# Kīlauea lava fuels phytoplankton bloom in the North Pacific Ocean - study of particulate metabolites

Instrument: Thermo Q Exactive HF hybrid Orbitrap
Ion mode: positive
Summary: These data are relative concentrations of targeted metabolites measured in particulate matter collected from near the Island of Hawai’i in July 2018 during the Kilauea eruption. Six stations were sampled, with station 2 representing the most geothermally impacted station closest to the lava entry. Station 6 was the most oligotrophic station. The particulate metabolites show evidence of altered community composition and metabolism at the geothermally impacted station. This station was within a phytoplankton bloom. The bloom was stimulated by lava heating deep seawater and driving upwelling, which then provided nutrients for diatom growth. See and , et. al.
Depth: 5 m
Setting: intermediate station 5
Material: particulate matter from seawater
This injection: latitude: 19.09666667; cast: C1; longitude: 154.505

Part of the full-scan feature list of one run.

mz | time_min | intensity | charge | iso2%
288.851 | 0.73 | 3.5e5 | - | -
356.735 | 0.73 | 3.0e5 | - | -
193.063 | 0.73 | 2.6e5 | - | -
145.061 | 0.74 | 4.7e5 | - | -
704.487 | 0.74 | 3.5e5 | - | -
514.669 | 0.74 | 3.5e5 | - | -
340.775 | 0.74 | 3.4e5 | - | -
540.597 | 0.74 | 3.2e5 | - | -
173.092 | 0.74 | 3.0e5 | - | -
194.059 | 0.74 | 2.6e5 | - | -
512.654 | 0.74 | 2.5e5 | - | -
295.783 | 0.74 | 2.5e5 | - | -
289.833 | 0.74 | 2.4e5 | - | -
143.081 | 0.74 | 8.6e5 | - | -
278.901 | 0.74 | 7.6e5 | - | -
117.055 | 0.74 | 5.5e5 | - | -
394.818 | 0.74 | 5.5e5 | - | -
180.894 | 0.74 | 4.8e5 | - | -
702.490 | 0.74 | 4.7e5 | - | -
582.578 | 0.74 | 4.5e5 | - | -
484.635 | 0.74 | 4.4e5 | - | -
444.745 | 0.74 | 4.2e5 | - | -
400.749 | 0.74 | 4.2e5 | - | -
321.846 | 0.74 | 4.0e5 | - | -
333.129 | 0.74 | 3.7e5 | - | -
464.664 | 0.74 | 3.4e5 | - | -
304.914 | 0.74 | 3.4e5 | - | -
391.719 | 0.74 | 3.2e5 | - | -
353.741 | 0.74 | 3.2e5 | - | -
364.725 | 0.74 | 3.2e5 | - | -
482.639 | 0.74 | 3.0e5 | - | -
142.054 | 0.74 | 2.9e5 | - | -
267.095 | 0.74 | 2.9e5 | - | -
152.032 | 0.74 | 2.5e5 | - | -
238.853 | 0.74 | 2.5e5 | - | -
185.023 | 0.74 | 2.5e5 | - | -
502.704 | 0.74 | 2.4e5 | - | -
456.692 | 0.74 | 2.3e5 | - | -
706.484 | 0.74 | 2.2e5 | - | -
171.043 | 0.74 | 2.2e5 | - | -
202.959 | 0.74 | 1.9e5 | - | -
114.078 | 0.75 | 7.8e5 | - | -
398.752 | 0.75 | 6.5e5 | - | -
456.711 | 0.75 | 5.4e5 | - | -
396.755 | 0.75 | 5.0e5 | - | -
270.964 | 0.75 | 4.5e5 | - | -
644.531 | 0.75 | 4.4e5 | - | -
544.590 | 0.75 | 3.6e5 | - | -
346.888 | 0.75 | 3.5e5 | - | -
542.593 | 0.75 | 3.4e5 | - | -
588.569 | 0.75 | 3.2e5 | - | -
250.840 | 0.75 | 3.2e5 | - | -
319.849 | 0.75 | 2.9e5 | - | -
279.901 | 0.75 | 2.9e5 | - | -
514.651 | 0.75 | 2.8e5 | - | -
646.528 | 0.75 | 2.8e5 | - | -
247.948 | 0.75 | 2.8e5 | - | -
522.623 | 0.75 | 2.7e5 | - | -
130.086 | 0.75 | 2.7e5 | - | -
196.875 | 0.75 | 2.7e5 | - | -
170.047 | 0.75 | 2.3e5 | - | -
154.036 | 0.75 | 2.3e5 | - | -
422.683 | 0.75 | 2.2e5 | - | -
233.968 | 0.75 | 2.2e5 | - | -
336.781 | 0.75 | 2.0e5 | - | -
412.714 | 0.75 | 2.0e5 | - | -
340.793 | 0.75 | 8.6e5 | - | -
336.859 | 0.75 | 5.4e5 | - | -
368.719 | 0.75 | 3.7e5 | - | -
458.708 | 0.75 | 3.6e5 | - | -
398.734 | 0.75 | 3.6e5 | - | -
291.830 | 0.75 | 3.1e5 | - | -
574.625 | 0.75 | 3.1e5 | - | -
330.746 | 0.75 | 3.0e5 | - | -
516.666 | 0.75 | 3.0e5 | - | -
124.087 | 0.75 | 3.0e5 | - | -
238.820 | 0.75 | 2.9e5 | - | -
139.143 | 0.75 | 2.8e5 | - | -
342.790 | 0.75 | 2.8e5 | - | -
272.961 | 0.75 | 2.2e5 | - | -
306.826 | 0.75 | 2.2e5 | - | -
215.016 | 0.76 | 8.8e5 | - | -
224.876 | 0.76 | 6.9e5 | - | -
268.872 | 0.76 | 6.7e5 | - | -
187.108 | 0.76 | 6.2e5 | - | -
175.108 | 0.76 | 6.0e5 | - | -
149.063 | 0.76 | 5.6e5 | - | -
137.998 | 0.76 | 3.9e5 | - | -
454.714 | 0.76 | 3.7e5 | - | -
396.815 | 0.76 | 3.5e5 | - | -
294.885 | 0.76 | 3.3e5 | - | -
311.817 | 0.76 | 3.1e5 | - | -
486.632 | 0.76 | 2.9e5 | - | -
258.981 | 0.76 | 2.9e5 | - | -
338.857 | 0.76 | 2.7e5 | - | -
185.092 | 0.76 | 2.6e5 | - | -
572.628 | 0.76 | 2.6e5 | - | -
292.888 | 0.76 | 2.0e5 | - | -
208.859 | 0.76 | 2.0e5 | - | -
414.711 | 0.76 | 1.8e5 | - | -
446.742 | 0.76 | 1.8e5 | - | -
290.061 | 0.76 | 4.9e5 | - | -
348.070 | 0.76 | 4.5e5 | - | -
454.978 | 0.76 | 4.0e5 | - | -
370.052 | 0.76 | 3.6e5 | - | -
262.933 | 0.76 | 3.4e5 | - | -
124.037 | 0.76 | 3.3e5 | - | -
248.952 | 0.76 | 3.3e5 | - | -
270.869 | 0.76 | 3.0e5 | - | -
386.786 | 0.76 | 2.9e5 | - | -
175.913 | 0.76 | 2.9e5 | - | -
162.076 | 0.76 | 2.7e5 | - | -
281.898 | 0.76 | 2.6e5 | - | -
313.814 | 0.76 | 2.5e5 | - | -
174.112 | 0.76 | 2.5e5 | - | -
273.094 | 0.76 | 2.3e5 | - | -
116.107 | 0.76 | 2.1e5 | - | -
120.033 | 0.76 | 2.1e5 | - | -
118.123 | 0.77 | 7.3e5 | - | -
291.105 | 0.77 | 5.4e5 | - | -
260.935 | 0.77 | 5.2e5 | - | -
122.547 | 0.77 | 3.9e5 | - | -
229.043 | 0.77 | 3.6e5 | - | -
183.036 | 0.77 | 3.0e5 | - | -
328.749 | 0.77 | 2.8e5 | - | -
186.028 | 0.77 | 2.4e5 | - | -
323.843 | 0.77 | 2.4e5 | - | -
163.012 | 0.77 | 2.3e5 | - | -
185.115 | 0.77 | 1.8e5 | - | -
160.037 | 0.77 | 7.4e5 | - | -
162.015 | 0.77 | 2.0e5 | - | -
118.991 | 0.77 | 1.7e5 | - | -
252.045 | 0.77 | 1.6e5 | - | -
223.063 | 0.78 | 5.6e5 | - | -
93.022 | 0.78 | 1.8e5 | - | -
504.621 | 0.78 | 1.8e5 | - | -
191.927 | 0.78 | 1.6e5 | - | -
174.995 | 0.78 | 1.5e5 | - | -
758.452 | 0.78 | 1.3e5 | - | -
156.102 | 0.79 | 3.3e5 | - | -
326.831 | 0.79 | 2.9e5 | - | -
391.032 | 0.79 | 2.8e5 | - | -
442.748 | 0.79 | 2.4e5 | - | -
369.051 | 0.79 | 2.4e5 | - | -
185.031 | 0.79 | 1.7e5 | - | -
402.685 | 0.79 | 1.3e5 | - | -
267.128 | 0.80 | 3.4e5 | - | -
328.828 | 0.80 | 2.5e5 | - | -
97.040 | 0.80 | 2.0e5 | - | -
171.084 | 0.80 | 1.7e5 | - | -
129.091 | 0.80 | 1.6e5 | - | -
182.067 | 0.80 | 4.3e5 | - | -
268.104 | 0.80 | 3.4e5 | - | -
166.916 | 0.80 | 3.2e5 | - | -
446.742 | 0.80 | 1.7e5 | - | -
195.076 | 0.80 | 1.7e5 | - | -
296.812 | 0.80 | 1.3e5 | - | -
130.050 | 0.81 | 6.0e5 | - | -
129.052 | 0.81 | 5.2e5 | - | -
148.043 | 0.81 | 4.0e5 | - | -
191.054 | 0.81 | 2.5e5 | - | -
236.998 | 0.81 | 1.6e5 | - | -
108.045 | 0.81 | 1.4e5 | - | -
148.097 | 0.81 | 3.3e5 | - | -
96.045 | 0.81 | 2.2e5 | - | -
351.116 | 0.81 | 1.2e5 | - | -
130.098 | 0.82 | 3.5e5 | - | -
192.159 | 0.82 | 2.3e5 | - | -
205.126 | 0.82 | 1.6e5 | - | -
215.088 | 0.82 | 1.4e5 | - | -
238.067 | 0.82 | 1.3e5 | - | -
171.099 | 0.82 | 1.3e5 | - | -
168.102 | 0.83 | 3.5e5 | - | -
168.088 | 0.83 | 2.8e5 | - | -
166.053 | 0.83 | 1.9e5 | - | -
310.862 | 0.83 | 1.2e5 | - | -
309.820 | 0.83 | 1.0e5 | - | -
163.079 | 0.84 | 1.5e5 | - | -
122.060 | 0.84 | 2.5e5 | - | -
145.049 | 0.84 | 2.4e5 | - | -
267.917 | 0.84 | 2.3e5 | - | -
289.893 | 0.84 | 1.2e5 | - | -
213.136 | 0.84 | 1.2e5 | - | -
239.917 | 0.84 | 1.1e5 | - | -
251.940 | 0.85 | 7.9e5 | - | -
168.096 | 0.85 | 4.4e5 | - | -
99.056 | 0.85 | 2.9e5 | - | -
352.845 | 0.85 | 2.0e5 | - | -
316.978 | 0.85 | 1.7e5 | - | -
180.574 | 0.85 | 1.5e5 | - | -
364.810 | 0.85 | 1.2e5 | - | -
253.938 | 0.85 | 9.8e4 | - | -
94.547 | 0.85 | 7.2e5 | - | -
150.077 | 0.85 | 4.2e5 | - | -
229.958 | 0.85 | 3.8e5 | - | -
245.150 | 0.86 | 2.3e5 | - | -
101.053 | 0.86 | 1.5e5 | - | -
120.023 | 0.86 | 1.1e5 | - | -
163.019 | 0.86 | 9.7e4 | - | -
102.055 | 0.86 | 8.5e4 | - | -
290.061 | 0.86 | 2.6e5 | - | -
146.092 | 0.86 | 2.4e5 | - | -
306.852 | 0.86 | 2.0e5 | - | -
186.112 | 0.86 | 1.8e5 | - | -
297.933 | 0.86 | 1.5e5 | - | -
244.901 | 0.86 | 1.3e5 | - | -
348.020 | 0.86 | 1.3e5 | - | -
228.924 | 0.87 | 6.8e5 | - | -
205.089 | 0.87 | 5.2e5 | - | -
250.080 | 0.87 | 1.9e5 | - | -
226.891 | 0.87 | 1.8e5 | - | -
313.910 | 0.87 | 1.7e5 | - | -
196.097 | 0.87 | 1.6e5 | - | -
113.096 | 0.87 | 1.1e5 | - | -
190.144 | 0.87 | 8.6e5 | - | -
212.074 | 0.87 | 6.0e5 | - | -
125.079 | 0.87 | 4.2e5 | - | -
177.058 | 0.87 | 3.9e5 | - | -
101.060 | 0.87 | 2.0e5 | - | -
125.096 | 0.87 | 1.8e5 | - | -
101.004 | 0.87 | 1.8e5 | - | -
97.065 | 0.87 | 1.6e5 | - | -
97.084 | 0.87 | 1.6e5 | - | -
109.102 | 0.87 | 1.2e5 | - | -
119.036 | 0.87 | 1.2e5 | - | -
137.002 | 0.87 | 8.2e4 | - | -
228.134 | 0.88 | 6.6e5 | - | -
105.004 | 0.88 | 2.7e5 | - | -
120.981 | 0.88 | 2.3e5 | - | -
148.027 | 0.88 | 1.9e5 | - | -
284.870 | 0.88 | 1.8e5 | - | -
113.060 | 0.88 | 1.6e5 | - | -
197.992 | 0.88 | 1.1e5 | - | -
348.070 | 0.88 | 5.2e5 | - | -
102.971 | 0.88 | 5.0e5 | - | -
168.565 | 0.88 | 4.8e5 | - | -
260.197 | 0.88 | 2.8e5 | - | -
369.127 | 0.88 | 2.7e5 | - | -
370.052 | 0.88 | 2.5e5 | - | -
212.128 | 0.88 | 2.5e5 | - | -
174.014 | 0.88 | 2.3e5 | - | -
99.044 | 0.88 | 2.2e5 | - | -
491.224 | 0.88 | 1.8e5 | - | -
169.097 | 0.88 | 1.6e5 | - | -
130.086 | 0.89 | 7.9e5 | - | -
182.118 | 0.89 | 7.2e5 | - | -
184.133 | 0.89 | 6.6e5 | - | -
196.144 | 0.89 | 5.6e5 | - | -
158.154 | 0.89 | 4.7e5 | - | -
206.076 | 0.89 | 4.1e5 | - | -
202.107 | 0.89 | 2.8e5 | - | -
121.040 | 0.89 | 2.1e5 | - | -
262.888 | 0.89 | 1.8e5 | - | -
176.066 | 0.89 | 1.7e5 | - | -
215.139 | 0.89 | 1.5e5 | - | -
362.229 | 0.89 | 1.2e5 | - | -
156.014 | 0.89 | 1.0e5 | - | -
140.534 | 0.89 | 9.4e4 | - | -
222.920 | 0.89 | 8.9e4 | - | -
242.150 | 0.89 | 7.1e5 | - | -
183.076 | 0.89 | 5.3e5 | - | -
317.134 | 0.89 | 4.8e5 | - | -
210.124 | 0.89 | 4.6e5 | - | -
229.155 | 0.89 | 3.6e5 | - | -
351.116 | 0.89 | 3.1e5 | - | -
258.145 | 0.89 | 1.9e5 | - | -
213.123 | 0.89 | 1.8e5 | - | -
126.066 | 0.89 | 1.7e5 | - | -
373.098 | 0.89 | 1.6e5 | - | -
180.136 | 0.89 | 1.4e5 | - | -
276.923 | 0.89 | 1.1e5 | - | -
185.042 | 0.89 | 9.9e4 | - | -
122.033 | 0.89 | 9.5e4 | - | -
209.044 | 0.90 | 7.9e5 | 1 | -
202.180 | 0.90 | 7.1e5 | - | -
270.181 | 0.90 | 6.4e5 | - | -
191.034 | 0.90 | 6.2e5 | - | -
308.954 | 0.90 | 3.5e5 | - | -
224.982 | 0.90 | 3.0e5 | - | -
250.600 | 0.90 | 2.8e5 | - | -
465.122 | 0.90 | 2.7e5 | - | -
159.065 | 0.90 | 2.6e5 | - | -
304.922 | 0.90 | 2.6e5 | - | -
218.139 | 0.90 | 2.6e5 | - | -
246.011 | 0.90 | 2.4e5 | - | -
162.998 | 0.90 | 2.4e5 | - | -
248.960 | 0.90 | 2.3e5 | - | -
241.029 | 0.90 | 2.2e5 | - | -
260.946 | 0.90 | 2.2e5 | - | -
306.004 | 0.90 | 2.2e5 | - | -
220.043 | 0.90 | 2.1e5 | - | -
127.033 | 0.90 | 2.1e5 | - | -
267.080 | 0.90 | 2.0e5 | - | -
282.928 | 0.90 | 1.9e5 | - | -
230.139 | 0.90 | 1.9e5 | - | -
286.972 | 0.90 | 1.8e5 | - | -
137.059 | 0.90 | 1.7e5 | - | -
228.035 | 0.90 | 1.7e5 | - | -
262.943 | 0.90 | 1.6e5 | - | -
306.919 | 0.90 | 1.5e5 | - | -
116.053 | 0.90 | 1.5e5 | - | -
228.993 | 0.90 | 1.5e5 | - | -
185.049 | 0.90 | 1.4e5 | - | -
231.026 | 0.90 | 1.3e5 | - | -
239.034 | 0.90 | 1.2e5 | - | -
114.045 | 0.90 | 1.2e5 | - | -
246.963 | 0.91 | 7.7e5 | - | -
244.014 | 0.91 | 5.6e5 | - | -
204.159 | 0.91 | 4.4e5 | - | -
184.980 | 0.91 | 3.3e5 | - | -
243.059 | 0.91 | 3.3e5 | - | -
330.936 | 0.91 | 2.8e5 | - | -
179.016 | 0.91 | 2.3e5 | - | -
233.150 | 0.91 | 2.3e5 | - | -
223.056 | 0.91 | 2.3e5 | - | -
311.056 | 0.91 | 2.1e5 | - | -
200.040 | 0.91 | 2.1e5 | - | -
140.034 | 0.91 | 1.9e5 | - | -
222.112 | 0.91 | 1.9e5 | - | -
198.007 | 0.91 | 1.7e5 | - | -
180.070 | 0.91 | 1.7e5 | - | -
254.042 | 0.91 | 1.6e5 | - | -
284.925 | 0.91 | 1.6e5 | - | -
182.030 | 0.91 | 1.6e5 | - | -
259.991 | 0.91 | 1.5e5 | - | -
246.145 | 0.91 | 1.5e5 | - | -
205.019 | 0.91 | 1.4e5 | - | -
125.553 | 0.91 | 1.4e5 | - | -
222.032 | 0.91 | 1.4e5 | - | -
188.052 | 0.91 | 1.3e5 | - | -
197.027 | 0.91 | 1.2e5 | - | -
242.938 | 0.91 | 1.2e5 | - | -
219.134 | 0.91 | 1.1e5 | - | -
157.054 | 0.91 | 1.0e5 | - | -
108.081 | 0.91 | 9.9e4 | - | -
190.013 | 0.91 | 5.8e5 | - | -
352.160 | 0.91 | 2.7e5 | - | -
112.040 | 0.91 | 1.3e5 | - | -
110.035 | 0.91 | 1.1e5 | - | -
196.021 | 0.92 | 5.7e5 | - | -
153.054 | 0.92 | 5.7e5 | - | -
195.113 | 0.92 | 5.4e5 | - | -
196.154 | 0.92 | 4.6e5 | - | -
168.123 | 0.92 | 4.6e5 | - | -
153.041 | 0.92 | 3.1e5 | - | -
270.958 | 0.92 | 2.6e5 | - | -
278.037 | 0.92 | 2.2e5 | - | -
120.024 | 0.92 | 2.0e5 | - | -
212.999 | 0.92 | 1.6e5 | - | -
220.032 | 0.92 | 1.3e5 | - | -
294.014 | 0.92 | 1.3e5 | - | -
364.117 | 0.92 | 1.1e5 | - | -
113.035 | 0.92 | 9.5e4 | - | -
145.001 | 0.92 | 6.9e4 | - | -
184.097 | 0.92 | 3.4e5 | - | -
260.160 | 0.92 | 2.3e5 | - | -
187.058 | 0.92 | 2.1e5 | - | -
172.170 | 0.92 | 1.9e5 | - | -
241.155 | 0.92 | 1.8e5 | - | -
315.944 | 0.92 | 1.1e5 | - | -
250.111 | 0.93 | 1.8e5 | - | -
307.126 | 0.93 | 1.4e5 | - | -
216.096 | 0.93 | 1.2e5 | - | -
180.575 | 0.93 | 1.2e5 | - | -
95.546 | 0.93 | 1.1e5 | - | -
186.149 | 0.93 | 8.6e4 | - | -
193.065 | 0.93 | 7.5e4 | - | -
113.096 | 0.93 | 6.6e4 | - | -
110.060 | 0.93 | 5.6e4 | - | -
208.100 | 0.93 | 3.9e5 | - | -
288.203 | 0.93 | 1.9e5 | - | -
149.027 | 0.93 | 1.2e5 | - | -
302.814 | 0.93 | 6.6e4 | - | -
262.050 | 0.94 | 3.5e5 | - | -
215.089 | 0.94 | 3.1e5 | - | -
221.008 | 0.94 | 2.7e5 | - | -
198.149 | 0.94 | 1.2e5 | - | -
338.959 | 0.94 | 9.1e4 | - | -
175.096 | 0.94 | 8.1e4 | - | -
178.865 | 0.94 | 7.6e4 | - | -
185.942 | 0.94 | 7.6e4 | - | -
104.908 | 0.94 | 7.5e4 | - | -
310.760 | 0.94 | 7.3e4 | - | -
394.818 | 0.94 | 7.2e4 | - | -
126.005 | 0.94 | 7.1e4 | - | -
157.122 | 0.94 | 7.1e4 | - | -
279.901 | 0.94 | 7.1e4 | - | -
432.694 | 0.94 | 6.5e4 | - | -
396.815 | 0.94 | 6.4e4 | - | -
416.178 | 0.94 | 5.9e5 | 1 | -
120.024 | 0.94 | 2.5e5 | - | -
438.160 | 0.94 | 1.7e5 | - | -
181.072 | 0.94 | 1.6e5 | - | -
436.144 | 0.94 | 1.6e5 | - | -
129.979 | 0.94 | 1.3e5 | - | -
361.161 | 0.94 | 1.2e5 | - | -
195.024 | 0.94 | 1.0e5 | - | -
338.857 | 0.94 | 9.0e4 | - | -
452.136 | 0.94 | 7.9e4 | - | -
249.946 | 0.94 | 7.6e4 | - | -
